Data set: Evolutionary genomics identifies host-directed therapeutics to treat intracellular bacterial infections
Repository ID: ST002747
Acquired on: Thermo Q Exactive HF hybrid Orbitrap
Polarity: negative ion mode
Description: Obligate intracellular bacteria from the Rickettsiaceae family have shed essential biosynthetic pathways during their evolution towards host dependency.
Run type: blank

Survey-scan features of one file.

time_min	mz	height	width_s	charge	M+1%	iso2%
1.78	423.2759	6.4e4	3	-	-	-
1.79	563.3619	2.6e5	3	1	29	-
1.79	641.3787	2.1e5	3	-	-	-
1.79	221.1543	1.7e5	2	-	-	-
1.79	639.5220	1.2e5	5	-	-	-
1.79	524.2991	1.1e5	3	-	-	-
1.79	681.5676	1.0e5	4	-	-	-
1.79	819.4015	9.1e4	3	-	-	-
1.79	671.3901	8.6e4	3	-	-	-
1.79	244.0645	8.1e4	5	-	-	-
1.79	325.1660	7.0e4	5	-	-	-
1.79	266.1514	6.7e4	6	-	-	-
1.80	751.4134	1.4e5	3	1	55	-
1.80	277.2172	1.2e5	7	-	-	-
1.80	611.4181	9.2e4	2	-	-	-
1.80	395.2654	8.2e4	5	-	-	-
1.80	329.2488	7.3e4	10	-	-	-
1.80	369.2411	1.4e5	5	-	-	-
1.80	353.2003	8.0e4	6	-	-	-
1.81	409.2449	7.9e4	7	-	-	-
1.81	413.2906	6.6e4	3	-	-	-
1.81	301.7935	1.8e5	5	-	-	-
1.82	649.3452	1.6e5	3	-	-	-
1.82	635.3289	1.2e5	3	-	-	-
1.82	553.3259	2.8e5	3	-	-	-
1.82	570.3161	1.3e5	3	-	-	-
1.83	413.3275	9.8e4	4	-	-	-
1.88	530.2898	8.0e4	2	-	-	-
1.94	781.9960	7.2e4	3	-	-	-
1.94	799.0109	2.0e5	4	1	32	-
1.94	784.9954	2.0e5	3	-	-	-
1.94	801.9856	1.8e5	3	-	-	-
1.95	353.3063	6.7e4	4	-	-	-
1.96	506.2891	8.0e4	3	-	-	-
1.99	301.7931	6.8e4	4	-	-	-
2.06	301.7918	7.5e4	4	-	-	-
2.09	489.2782	1.5e5	4	-	-	-
2.14	593.1614	7.4e4	6	-	-	-
2.16	335.2207	8.3e4	3	-	-	-
2.17	341.2697	8.9e4	4	-	-	-
